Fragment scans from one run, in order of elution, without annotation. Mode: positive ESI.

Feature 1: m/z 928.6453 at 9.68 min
81.030: 11.9
87.043: 79.8
505.336: 13.3
621.417: 13.7
679.460: 13.1
765.548: 13.0
907.621: 33.6
908.117: 31.7
908.624: 20.8
909.102: 11.8
925.643: 19.4
926.158: 27.3
926.669: 25.6
928.647: 100.0

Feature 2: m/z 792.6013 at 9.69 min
108.087: 2.9
130.094: 4.0
157.125: 3.5
264.184: 5.1
341.203: 3.1
623.457: 2.8
627.127: 3.1
747.483: 3.4
748.477: 3.4
789.050: 6.2
789.546: 6.2
789.583: 4.9
790.462: 3.0
792.596: 100.0

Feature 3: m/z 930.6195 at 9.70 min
87.043: 9.9
117.090: 2.4
203.129: 4.8
233.173: 1.9
878.605: 1.9
879.108: 2.6
907.620: 6.7
908.118: 9.3
908.618: 3.8
926.660: 2.1
927.591: 3.9
928.143: 36.7
928.640: 31.0
930.621: 100.0

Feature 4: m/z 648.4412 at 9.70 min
157.122: 3.5
186.125: 2.6
254.952: 3.4
256.953: 2.6
267.184: 3.1
273.189: 2.9
337.104: 100.0
338.108: 19.8
389.247: 2.9
409.270: 2.7
645.476: 2.8
646.427: 6.3
646.925: 2.6
648.443: 50.9

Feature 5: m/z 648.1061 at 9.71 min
87.042: 3.4
117.090: 11.2
186.122: 7.6
215.148: 7.7
233.170: 3.6
244.167: 5.8
267.179: 4.4
313.202: 6.7
337.103: 100.0
338.108: 15.2
608.417: 5.8
609.427: 3.5
646.448: 8.3
648.106: 90.1

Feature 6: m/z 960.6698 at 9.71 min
87.042: 4.7
117.090: 6.8
175.132: 7.3
233.168: 3.1
337.110: 6.3
447.293: 3.5
792.591: 4.7
793.599: 4.1
795.550: 2.9
957.653: 6.1
957.696: 3.1
958.188: 23.6
958.695: 20.8
960.669: 100.0

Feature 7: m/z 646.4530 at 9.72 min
99.080: 9.6
101.094: 14.3
117.090: 23.4
175.131: 9.8
233.173: 14.5
236.946: 11.8
267.176: 10.0
273.181: 9.3
305.877: 13.2
325.224: 11.4
337.104: 100.0
608.418: 11.4
643.477: 9.5
644.491: 9.4

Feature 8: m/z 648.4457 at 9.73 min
81.029: 4.7
117.090: 10.1
175.133: 3.8
186.125: 5.1
215.146: 6.6
233.171: 4.3
244.165: 3.1
273.183: 3.1
337.105: 86.2
338.110: 10.7
608.416: 4.6
609.420: 3.2
646.433: 5.0
648.443: 100.0

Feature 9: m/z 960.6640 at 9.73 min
81.029: 4.0
117.091: 5.4
175.135: 3.0
331.212: 3.3
371.243: 2.5
505.332: 3.6
956.740: 2.5
957.235: 3.3
957.316: 3.0
957.672: 4.8
957.986: 5.4
958.181: 24.0
958.685: 16.3
960.665: 100.0

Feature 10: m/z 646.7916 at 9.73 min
81.028: 10.0
117.090: 21.9
175.131: 16.5
186.124: 9.1
215.146: 15.5
233.167: 8.4
305.879: 7.7
337.105: 100.0
383.256: 7.5
389.254: 9.5
447.294: 8.9
608.424: 8.4
643.457: 6.6
644.485: 12.5

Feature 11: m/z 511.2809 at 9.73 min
89.061: 11.4
142.939: 100.0
226.208: 12.2
253.266: 20.0
254.246: 66.8
282.282: 52.9
283.279: 14.3
299.311: 10.4
310.316: 14.7
508.327: 12.0
508.459: 8.6
508.575: 26.5
509.362: 8.8
509.505: 60.9

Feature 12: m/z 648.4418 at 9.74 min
81.029: 4.8
117.091: 10.8
232.909: 3.7
247.833: 5.0
248.164: 4.4
302.207: 4.0
305.869: 3.8
325.222: 4.8
337.104: 83.9
338.109: 11.2
389.250: 4.0
646.431: 6.4
646.789: 4.3
648.442: 100.0

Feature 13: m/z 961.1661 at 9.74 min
117.089: 3.7
621.419: 2.1
679.464: 1.7
737.527: 2.1
950.187: 1.7
957.149: 1.9
957.196: 1.7
957.636: 1.7
958.196: 10.6
958.607: 1.5
958.685: 12.9
959.194: 11.5
959.660: 11.1
961.168: 100.0

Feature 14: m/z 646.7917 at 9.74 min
81.030: 16.7
99.080: 10.8
117.090: 14.7
175.128: 7.5
186.126: 7.3
215.148: 10.2
247.827: 17.2
254.957: 8.6
273.187: 14.8
302.212: 8.7
305.871: 9.8
337.104: 100.0
380.244: 8.6
646.797: 14.9

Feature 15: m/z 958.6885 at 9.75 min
117.090: 48.3
175.131: 28.0
233.179: 29.9
389.254: 24.4
563.366: 16.9
621.420: 23.9
679.456: 23.9
737.491: 22.0
853.590: 22.5
955.709: 19.6
955.995: 17.1
956.197: 19.6
956.683: 17.9
958.694: 100.0

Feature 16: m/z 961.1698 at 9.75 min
87.045: 1.3
117.090: 2.3
175.131: 2.7
302.207: 1.6
505.336: 1.8
621.411: 1.7
679.448: 3.0
957.167: 1.8
957.692: 2.4
958.191: 16.1
958.694: 19.7
959.193: 10.1
959.659: 13.5
961.167: 100.0

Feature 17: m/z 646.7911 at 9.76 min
81.030: 11.6
117.091: 23.2
175.134: 9.9
186.121: 11.0
233.172: 15.7
267.183: 11.5
302.206: 9.6
337.104: 100.0
389.254: 15.4
505.332: 13.9
506.339: 9.8
563.375: 11.3
621.415: 9.7
646.784: 9.8

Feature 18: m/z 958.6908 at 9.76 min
117.090: 22.8
157.124: 12.8
389.259: 10.1
447.295: 11.8
621.423: 10.5
679.458: 13.4
737.501: 11.0
795.549: 14.4
853.593: 11.3
911.630: 12.0
954.673: 13.7
956.221: 16.7
957.191: 12.5
958.690: 100.0

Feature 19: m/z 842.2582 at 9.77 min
117.091: 12.4
175.135: 7.2
186.125: 10.6
233.180: 7.3
337.108: 8.5
467.312: 8.8
621.415: 7.7
757.504: 9.3
839.266: 7.2
839.586: 7.2
839.938: 18.6
840.266: 40.9
840.602: 29.5
842.251: 100.0

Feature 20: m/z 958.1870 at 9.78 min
99.080: 7.1
117.091: 12.1
157.123: 6.1
175.131: 6.4
233.173: 9.1
505.334: 8.1
563.381: 8.1
621.414: 7.0
679.457: 7.5
737.500: 10.0
853.591: 8.3
955.689: 14.0
956.220: 7.8
958.189: 100.0

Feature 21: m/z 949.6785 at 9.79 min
117.090: 100.0
175.132: 82.3
233.175: 38.2
244.167: 39.6
389.254: 49.8
418.297: 35.8
505.336: 50.1
563.381: 38.2
737.504: 42.0
738.507: 39.3
853.583: 60.1
945.626: 55.3
946.150: 84.6
946.646: 34.8

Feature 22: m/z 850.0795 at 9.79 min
117.090: 8.5
157.122: 6.9
291.218: 4.4
310.853: 5.0
826.593: 7.0
827.094: 7.8
827.560: 5.4
845.583: 7.6
847.098: 23.1
847.242: 5.3
847.605: 23.2
847.900: 5.5
848.099: 19.4
850.076: 100.0

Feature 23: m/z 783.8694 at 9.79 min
87.042: 20.8
99.080: 6.3
117.093: 11.8
203.126: 7.7
215.147: 7.1
233.169: 7.8
699.447: 7.0
777.551: 7.9
780.811: 5.7
781.198: 12.2
781.538: 35.5
781.884: 14.0
782.213: 22.1
783.872: 100.0

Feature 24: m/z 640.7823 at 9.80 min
117.089: 100.0
175.135: 35.9
215.146: 74.4
233.177: 64.3
244.177: 27.4
247.830: 40.8
267.181: 25.3
273.188: 29.5
286.858: 31.3
302.210: 31.6
305.875: 51.4
380.248: 26.0
505.334: 25.6
637.435: 36.6

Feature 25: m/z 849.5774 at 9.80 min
87.043: 7.5
99.079: 10.4
157.121: 12.4
310.851: 6.7
827.079: 16.0
845.567: 6.7
845.607: 10.7
846.091: 10.7
846.593: 12.7
847.103: 20.1
847.546: 8.1
847.595: 26.6
847.678: 6.3
849.575: 100.0

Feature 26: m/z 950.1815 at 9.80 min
99.081: 52.4
101.095: 46.6
117.091: 100.0
175.132: 90.2
186.125: 53.2
244.167: 48.4
273.187: 63.8
291.218: 36.3
302.210: 33.3
505.341: 33.1
621.413: 31.0
679.467: 41.5
795.548: 36.0
911.628: 32.8

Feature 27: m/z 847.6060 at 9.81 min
87.042: 14.2
117.091: 13.0
157.125: 24.5
177.115: 12.6
826.579: 22.0
827.076: 31.5
827.571: 12.8
843.563: 47.6
844.072: 51.5
844.585: 80.0
845.084: 100.0
845.593: 43.8
846.099: 38.4
847.595: 58.6

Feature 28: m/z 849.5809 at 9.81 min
81.029: 7.3
99.083: 6.2
117.088: 5.6
807.999: 5.8
826.567: 9.1
827.078: 8.3
845.088: 6.0
845.578: 11.4
845.658: 5.4
846.094: 8.9
846.576: 11.1
847.100: 43.3
847.594: 39.5
849.574: 100.0

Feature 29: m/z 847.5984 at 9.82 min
101.095: 22.2
115.076: 15.3
157.124: 16.5
215.164: 16.9
264.185: 14.4
827.077: 21.4
827.579: 16.5
843.563: 51.3
844.070: 35.8
844.585: 100.0
845.077: 70.6
845.515: 14.8
845.591: 46.4
847.606: 46.2

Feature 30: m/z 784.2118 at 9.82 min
87.044: 25.4
117.087: 10.7
255.238: 10.2
273.189: 11.2
445.238: 8.1
467.308: 10.0
776.589: 8.8
780.545: 15.5
781.188: 8.4
781.556: 18.8
781.879: 24.8
782.223: 39.6
782.549: 22.8
784.208: 100.0

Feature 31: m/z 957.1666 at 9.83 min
87.043: 37.0
99.079: 23.6
117.090: 28.2
175.133: 31.0
233.177: 14.5
505.342: 15.5
563.381: 26.5
621.420: 19.2
737.507: 19.3
738.511: 12.9
796.555: 14.0
853.611: 13.1
955.180: 17.7
957.170: 100.0

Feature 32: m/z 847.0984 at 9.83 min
157.126: 21.2
826.595: 35.5
827.073: 38.6
842.588: 45.8
842.919: 40.2
843.154: 25.9
843.270: 49.9
843.564: 50.5
843.633: 20.6
844.061: 90.3
844.572: 100.0
845.089: 85.4
845.588: 73.8
847.108: 55.8

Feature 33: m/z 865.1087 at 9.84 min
175.131: 10.5
200.123: 13.2
206.143: 7.8
255.231: 11.4
287.190: 7.8
860.913: 23.7
861.254: 17.8
861.615: 8.8
861.937: 11.8
862.103: 10.6
862.631: 16.0
863.117: 11.3
863.584: 14.4
865.107: 100.0

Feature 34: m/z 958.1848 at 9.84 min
87.043: 22.8
175.132: 8.9
447.293: 8.4
563.377: 8.9
621.423: 6.9
795.547: 8.6
911.623: 10.4
936.638: 7.2
937.144: 8.7
937.640: 8.3
955.192: 10.7
955.716: 9.8
956.206: 6.8
958.185: 100.0

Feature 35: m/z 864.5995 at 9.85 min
87.042: 10.9
101.094: 6.1
117.093: 9.9
157.122: 8.2
175.132: 7.4
365.138: 8.4
860.575: 10.1
860.917: 29.4
861.266: 11.6
861.601: 6.0
862.122: 30.8
862.260: 6.0
862.638: 20.7
864.599: 100.0

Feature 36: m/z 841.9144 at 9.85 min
99.081: 6.0
389.252: 7.5
467.319: 6.5
496.329: 8.5
583.390: 5.4
621.424: 5.4
641.437: 5.6
776.609: 5.6
838.656: 7.8
839.562: 6.8
839.650: 5.5
839.927: 12.7
840.270: 27.0
841.915: 100.0

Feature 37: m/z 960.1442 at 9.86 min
87.044: 7.4
117.089: 3.6
175.132: 5.8
203.128: 3.5
505.336: 4.4
621.412: 4.6
679.464: 4.1
936.633: 7.7
937.140: 5.0
956.677: 4.0
957.164: 29.4
957.667: 32.8
958.183: 36.8
960.146: 100.0

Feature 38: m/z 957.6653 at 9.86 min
87.043: 59.8
99.079: 20.6
175.130: 22.9
203.124: 16.7
505.331: 26.9
621.426: 20.6
679.459: 23.5
737.498: 31.6
911.648: 17.0
936.639: 47.6
937.150: 35.4
938.149: 17.0
954.684: 22.0
957.666: 100.0

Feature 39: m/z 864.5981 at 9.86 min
87.042: 10.5
115.074: 7.3
157.126: 10.3
648.451: 9.8
860.250: 19.0
860.581: 18.3
860.909: 18.4
861.264: 12.3
861.589: 7.9
861.652: 11.2
861.925: 6.8
862.126: 16.1
862.628: 21.4
864.596: 100.0

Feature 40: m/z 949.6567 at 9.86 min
87.042: 100.0
99.080: 34.4
117.089: 47.7
157.123: 29.8
175.132: 20.8
186.126: 25.8
203.129: 39.9
244.166: 29.2
258.166: 19.5
287.184: 33.2
389.255: 23.3
563.387: 18.3
621.419: 26.5
945.627: 20.2

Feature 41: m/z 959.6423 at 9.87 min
87.042: 7.0
117.089: 4.7
447.293: 4.3
679.457: 3.0
737.500: 3.6
795.545: 2.5
936.639: 5.4
937.137: 6.1
937.647: 5.1
956.721: 2.6
957.168: 26.1
957.665: 32.3
958.000: 3.2
959.642: 100.0

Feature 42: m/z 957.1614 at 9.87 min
87.042: 53.9
99.080: 21.7
117.087: 14.0
175.131: 14.0
679.461: 18.2
737.504: 18.2
795.540: 19.1
853.588: 15.0
936.630: 44.2
937.143: 41.6
938.148: 11.5
954.676: 18.7
955.178: 16.9
957.165: 100.0

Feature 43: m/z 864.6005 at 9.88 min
166.131: 4.9
206.134: 5.4
392.293: 5.9
500.288: 4.9
841.579: 8.7
841.938: 8.3
858.366: 5.3
860.596: 5.3
860.914: 13.7
861.265: 12.6
861.617: 12.2
862.125: 22.3
862.626: 27.0
864.597: 100.0

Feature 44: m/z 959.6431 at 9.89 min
87.044: 9.7
117.090: 3.9
157.123: 2.4
679.451: 2.8
737.508: 2.5
936.635: 7.2
937.126: 4.1
937.641: 2.9
955.707: 2.2
956.702: 2.4
957.166: 31.7
957.577: 2.7
957.669: 35.5
959.642: 100.0

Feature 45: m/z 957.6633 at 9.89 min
81.031: 12.1
87.043: 66.5
200.122: 12.5
389.246: 13.6
621.412: 14.5
936.642: 41.8
937.143: 33.1
937.643: 26.3
938.137: 14.2
953.687: 12.8
954.675: 13.8
955.182: 20.8
955.702: 22.8
957.673: 100.0

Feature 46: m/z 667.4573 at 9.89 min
81.031: 21.0
115.074: 9.2
117.088: 11.0
175.133: 15.9
215.148: 14.0
247.838: 10.6
293.194: 9.9
467.816: 11.1
648.102: 12.5
648.451: 14.8
665.451: 13.4
665.496: 10.6
665.949: 11.3
667.460: 100.0

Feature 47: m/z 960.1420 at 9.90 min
87.042: 7.9
229.143: 1.8
505.324: 1.8
936.631: 5.7
937.130: 4.6
937.645: 4.6
956.190: 2.9
957.045: 1.9
957.165: 23.4
957.663: 25.8
957.976: 2.3
958.176: 25.4
958.349: 1.9
960.143: 100.0

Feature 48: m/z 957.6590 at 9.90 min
87.042: 40.2
157.121: 11.2
203.126: 18.9
679.457: 12.2
737.488: 9.5
936.637: 29.7
937.142: 25.1
937.638: 15.0
938.144: 10.5
954.685: 11.0
955.186: 19.8
955.696: 18.3
955.998: 9.5
957.662: 100.0

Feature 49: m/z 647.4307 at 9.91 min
87.043: 7.3
267.178: 7.6
305.875: 4.2
331.213: 7.2
337.104: 100.0
338.108: 7.5
380.249: 4.4
389.250: 4.1
447.299: 4.7
505.327: 4.4
621.424: 4.1
644.453: 4.3
645.486: 5.1
647.428: 45.0

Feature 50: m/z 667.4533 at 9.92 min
101.068: 5.0
115.072: 5.2
117.091: 10.3
175.129: 6.4
186.127: 4.4
215.143: 4.5
233.173: 4.8
247.830: 7.2
365.137: 5.7
664.469: 4.7
665.132: 5.0
665.514: 3.9
665.793: 4.0
667.459: 100.0

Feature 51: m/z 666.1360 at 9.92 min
101.070: 44.2
101.096: 44.9
117.088: 60.2
175.131: 51.5
215.143: 71.7
325.228: 57.2
365.144: 41.3
466.865: 39.1
468.303: 85.5
662.512: 45.7
663.441: 100.0
663.519: 57.2
664.469: 81.9
666.126: 54.3

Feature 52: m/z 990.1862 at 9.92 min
175.133: 4.9
654.436: 5.1
678.473: 5.3
911.641: 4.8
960.121: 5.2
961.164: 6.5
985.706: 4.9
986.190: 9.2
986.698: 4.9
987.199: 17.6
987.719: 10.7
988.219: 11.2
988.684: 32.8
990.190: 100.0

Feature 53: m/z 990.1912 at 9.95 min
87.043: 2.5
273.179: 2.6
365.132: 2.6
661.462: 3.2
678.476: 2.8
903.139: 2.6
969.667: 3.8
986.199: 3.6
986.697: 4.8
987.211: 10.2
987.709: 14.8
988.212: 6.0
988.676: 27.8
990.187: 100.0

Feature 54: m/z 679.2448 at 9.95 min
337.106: 45.1
338.109: 12.0
365.136: 100.0
366.138: 23.4
439.208: 2.2
495.264: 2.5
551.335: 2.3
607.388: 3.0
675.937: 3.2
676.126: 2.9
676.523: 2.9
677.410: 20.1
677.510: 6.0

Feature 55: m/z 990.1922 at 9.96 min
87.045: 1.9
117.091: 8.0
157.104: 2.5
331.207: 2.3
337.103: 2.1
737.521: 2.7
970.672: 2.0
986.713: 5.4
987.208: 12.2
987.712: 18.4
988.151: 2.2
988.225: 11.3
988.675: 29.7
990.191: 100.0

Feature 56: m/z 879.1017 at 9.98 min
175.132: 7.0
313.197: 6.5
337.109: 6.6
855.591: 19.0
856.095: 15.8
856.600: 12.3
874.606: 11.1
875.610: 14.9
875.691: 10.3
876.118: 29.5
876.441: 6.6
876.637: 17.0
877.124: 27.8
879.096: 100.0

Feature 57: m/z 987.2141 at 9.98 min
81.030: 88.0
87.043: 76.1
313.200: 78.2
371.244: 54.3
447.291: 54.3
563.378: 82.6
621.423: 76.1
737.499: 69.5
795.546: 77.1
853.584: 100.0
877.667: 55.4
969.673: 63.0
983.710: 87.0
984.703: 59.8

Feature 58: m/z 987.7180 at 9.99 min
101.092: 14.0
117.086: 28.0
175.134: 33.0
233.175: 15.8
563.381: 15.0
621.414: 19.2
795.537: 19.2
965.665: 14.5
966.159: 18.7
978.703: 14.7
984.186: 19.2
985.715: 21.0
986.184: 60.0
987.713: 100.0

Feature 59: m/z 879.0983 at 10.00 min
99.081: 7.0
157.122: 6.6
217.108: 5.3
371.240: 5.9
487.322: 7.4
855.598: 6.7
856.097: 7.5
875.111: 6.7
875.684: 8.9
876.121: 35.4
876.616: 24.1
877.127: 19.3
877.543: 5.7
879.098: 100.0

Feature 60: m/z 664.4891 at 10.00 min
81.029: 80.5
87.042: 78.4
117.092: 84.2
157.122: 72.1
175.130: 63.1
186.121: 71.0
247.830: 67.4
267.179: 76.9
305.873: 100.0
325.221: 57.4
331.233: 63.1
409.264: 76.9
467.315: 76.3
661.455: 56.3

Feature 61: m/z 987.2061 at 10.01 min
99.079: 12.3
101.097: 13.4
117.090: 21.2
563.376: 16.0
621.421: 19.9
679.458: 13.6
737.524: 12.3
738.513: 14.2
795.539: 28.3
966.166: 15.8
966.667: 21.8
969.681: 15.7
984.715: 16.1
987.198: 100.0

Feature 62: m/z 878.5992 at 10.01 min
81.030: 9.2
99.078: 6.4
157.121: 6.9
467.306: 5.4
525.853: 7.7
795.549: 5.4
853.599: 6.6
874.610: 12.6
875.606: 8.1
875.680: 9.4
876.109: 20.5
876.293: 5.6
876.629: 31.5
878.598: 100.0

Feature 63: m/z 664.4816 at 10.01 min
81.030: 39.5
87.045: 42.0
115.073: 33.3
117.089: 100.0
175.134: 51.1
186.123: 52.5
233.175: 37.2
244.165: 42.5
247.831: 49.8
389.255: 39.5
438.288: 43.8
447.297: 36.8
660.471: 32.0
661.486: 47.5

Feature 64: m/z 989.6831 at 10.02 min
87.043: 4.8
447.294: 2.1
679.461: 1.9
795.544: 2.1
965.662: 2.9
966.163: 2.0
967.155: 1.7
985.238: 1.7
986.186: 12.5
986.690: 10.1
987.203: 15.7
987.717: 17.7
988.136: 2.1
989.685: 100.0

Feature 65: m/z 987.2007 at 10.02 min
87.044: 35.8
117.090: 22.9
447.291: 15.5
505.338: 24.8
563.381: 12.1
679.461: 16.9
737.490: 13.6
738.499: 13.4
853.584: 21.6
965.657: 30.8
966.175: 24.0
984.726: 16.4
985.224: 15.9
987.205: 100.0

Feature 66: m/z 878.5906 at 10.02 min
99.081: 11.1
157.121: 6.4
337.102: 6.6
496.318: 6.2
855.598: 4.3
856.100: 10.6
857.562: 4.7
860.258: 5.9
874.106: 5.9
874.629: 8.2
875.605: 7.3
876.124: 20.5
876.617: 39.2
878.600: 100.0

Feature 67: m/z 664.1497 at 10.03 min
87.043: 69.3
117.091: 100.0
175.132: 90.6
215.143: 46.2
244.166: 58.8
247.831: 51.8
248.164: 50.6
267.177: 62.3
273.184: 56.7
389.253: 40.4
438.286: 41.5
447.288: 52.1
467.311: 74.6
563.379: 62.3

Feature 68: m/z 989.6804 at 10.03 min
87.043: 5.1
99.079: 2.2
117.089: 2.1
175.133: 2.2
737.513: 1.8
965.662: 1.8
966.164: 2.6
966.665: 2.0
985.728: 2.2
986.186: 12.1
986.688: 16.0
987.205: 21.0
987.707: 21.7
989.684: 100.0

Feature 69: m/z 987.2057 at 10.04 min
81.030: 21.2
87.042: 35.7
203.128: 13.6
233.174: 14.8
505.340: 14.9
563.377: 12.5
621.412: 12.9
679.454: 12.4
737.500: 14.5
795.543: 28.4
965.673: 22.0
966.167: 19.6
983.683: 18.5
987.204: 100.0

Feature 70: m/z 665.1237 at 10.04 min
81.029: 46.7
87.043: 60.8
99.080: 61.7
117.091: 100.0
186.128: 48.7
215.144: 58.5
233.172: 65.7
247.830: 55.9
267.178: 78.4
325.221: 52.7
389.258: 46.4
447.293: 95.7
505.337: 52.7
621.418: 64.6

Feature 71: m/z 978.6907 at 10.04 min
87.043: 100.0
99.080: 25.8
115.075: 22.0
117.090: 23.9
157.125: 17.6
215.145: 19.2
233.177: 19.8
258.175: 17.6
273.185: 18.6
447.300: 26.4
505.334: 24.5
737.506: 26.1
911.627: 24.2
975.164: 27.7

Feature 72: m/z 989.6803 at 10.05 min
87.043: 3.7
117.090: 2.3
389.253: 2.2
621.417: 1.6
679.454: 1.4
853.593: 1.4
965.654: 3.4
966.157: 4.1
966.669: 2.3
986.185: 14.1
986.692: 13.5
987.200: 17.8
987.705: 19.9
989.683: 100.0

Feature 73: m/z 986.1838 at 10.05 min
87.043: 83.7
99.079: 15.2
117.092: 15.9
505.339: 15.0
563.380: 20.0
622.409: 20.9
680.465: 19.9
737.502: 34.3
965.654: 53.4
966.162: 47.3
966.672: 25.6
969.663: 16.6
983.712: 27.6
986.186: 100.0

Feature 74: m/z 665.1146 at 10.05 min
81.029: 52.1
117.092: 93.8
186.123: 50.7
244.169: 65.3
247.829: 100.0
248.160: 48.5
306.204: 45.9
389.254: 45.1
438.294: 49.3
447.290: 58.6
467.314: 62.3
505.334: 48.5
621.422: 47.9
665.121: 67.0

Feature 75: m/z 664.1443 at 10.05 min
81.030: 68.1
87.044: 64.5
99.079: 44.0
117.090: 100.0
175.135: 55.1
186.123: 92.1
247.831: 54.1
267.175: 38.7
286.857: 41.3
305.870: 53.4
389.249: 50.4
409.267: 37.0
621.423: 38.9
661.496: 41.3

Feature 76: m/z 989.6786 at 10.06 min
87.043: 3.7
117.092: 2.1
175.131: 1.6
795.558: 1.6
853.574: 1.6
965.650: 1.9
966.162: 3.4
966.661: 1.8
985.235: 1.4
986.187: 12.0
986.685: 15.4
987.205: 20.7
987.707: 19.8
989.684: 100.0

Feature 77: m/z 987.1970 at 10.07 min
87.043: 46.8
99.079: 15.3
117.095: 11.5
175.132: 17.0
505.335: 11.7
621.413: 11.7
679.457: 11.2
795.546: 15.3
796.558: 14.1
965.652: 24.0
966.170: 23.9
966.656: 25.6
984.201: 15.0
987.204: 100.0

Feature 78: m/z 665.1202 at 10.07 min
87.043: 56.6
117.090: 100.0
175.134: 43.7
215.149: 43.4
233.173: 54.8
244.167: 59.1
247.828: 83.7
267.179: 74.3
389.253: 49.1
438.285: 56.8
496.329: 43.4
621.418: 60.3
661.454: 52.3
663.453: 48.9

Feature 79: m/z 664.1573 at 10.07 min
87.043: 100.0
99.080: 51.5
117.090: 91.4
186.123: 56.2
215.145: 49.6
247.832: 77.3
248.163: 44.6
305.870: 45.1
380.245: 57.9
389.253: 59.3
409.263: 61.8
447.298: 62.1
467.311: 62.3
505.336: 48.5

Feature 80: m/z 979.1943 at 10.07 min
81.030: 20.8
87.044: 100.0
101.094: 22.3
117.090: 42.8
145.085: 20.6
203.134: 22.0
244.167: 28.2
258.161: 26.5
273.187: 20.3
322.225: 23.4
621.417: 25.1
737.508: 21.4
975.720: 24.5
976.724: 21.7

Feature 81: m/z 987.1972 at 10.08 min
87.042: 36.2
99.080: 9.5
117.089: 9.5
505.335: 14.2
621.426: 12.4
679.457: 12.7
795.552: 10.3
965.651: 10.7
966.155: 15.5
966.666: 15.4
969.681: 10.2
983.706: 15.1
984.215: 16.1
987.208: 100.0

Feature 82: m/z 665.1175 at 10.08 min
87.044: 100.0
99.080: 50.5
117.090: 83.7
175.134: 76.5
247.832: 84.0
248.163: 52.3
267.178: 71.8
305.872: 47.7
447.294: 51.4
467.312: 69.3
505.337: 63.0
563.377: 63.0
621.418: 53.6
663.479: 58.6

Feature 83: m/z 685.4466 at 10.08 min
117.092: 6.1
215.150: 5.1
233.173: 8.6
273.695: 4.9
286.853: 4.8
447.294: 6.7
467.803: 6.9
642.052: 4.9
650.992: 5.3
667.455: 12.1
668.129: 6.7
683.445: 5.9
683.544: 7.1
685.438: 100.0

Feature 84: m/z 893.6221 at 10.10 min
87.044: 6.1
99.078: 10.0
157.123: 7.8
539.243: 20.4
723.531: 6.5
841.582: 9.0
841.925: 6.8
842.270: 8.3
889.634: 8.4
890.197: 6.8
891.151: 13.5
891.624: 9.6
891.676: 6.6
893.624: 100.0

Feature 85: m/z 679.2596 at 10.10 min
337.105: 47.4
338.108: 7.6
354.236: 2.2
365.135: 100.0
366.139: 20.3
367.146: 3.8
552.336: 2.0
573.362: 2.8
676.465: 2.9
676.776: 3.6
677.134: 2.7
677.406: 16.5

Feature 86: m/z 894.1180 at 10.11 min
81.031: 11.2
175.132: 17.9
539.240: 22.1
615.255: 10.6
724.535: 12.1
841.587: 15.8
841.913: 19.6
842.619: 11.7
891.145: 23.1
891.638: 18.5
892.147: 23.3
892.201: 12.1
892.591: 13.7
894.116: 100.0

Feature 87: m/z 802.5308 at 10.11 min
87.042: 15.5
117.093: 10.4
203.131: 6.9
229.141: 8.1
230.142: 8.0
759.529: 6.8
783.531: 10.9
784.229: 8.7
799.233: 6.8
799.553: 17.9
799.635: 8.9
800.557: 34.1
800.887: 35.6
802.539: 100.0

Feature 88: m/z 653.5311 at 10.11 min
157.120: 2.0
337.105: 100.0
338.105: 16.3
339.114: 6.1
505.332: 2.3
651.698: 2.8
653.532: 10.1

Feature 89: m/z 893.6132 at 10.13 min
99.079: 8.8
157.121: 9.6
177.112: 8.8
184.887: 6.5
215.158: 12.3
539.245: 11.5
540.255: 9.6
615.258: 12.5
841.957: 11.6
889.821: 7.1
891.133: 23.9
891.644: 34.5
892.016: 7.8
893.616: 100.0

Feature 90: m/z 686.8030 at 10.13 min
81.031: 11.2
99.079: 10.5
117.091: 12.3
176.791: 9.3
215.144: 9.0
247.826: 6.9
302.201: 8.6
647.919: 7.3
667.777: 6.9
668.118: 15.0
683.421: 10.5
684.431: 12.3
684.481: 10.3
686.805: 100.0

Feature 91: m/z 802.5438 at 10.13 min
87.044: 20.6
258.161: 6.6
302.208: 7.3
319.217: 8.1
510.843: 6.5
798.556: 7.3
799.236: 10.2
799.551: 15.0
799.633: 13.4
800.428: 7.5
800.549: 40.5
800.636: 15.7
800.887: 45.3
802.542: 100.0

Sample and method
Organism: Homo sapiens
Instrument: maXis
Run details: material: feces
Title: Danone fermentation study
Repository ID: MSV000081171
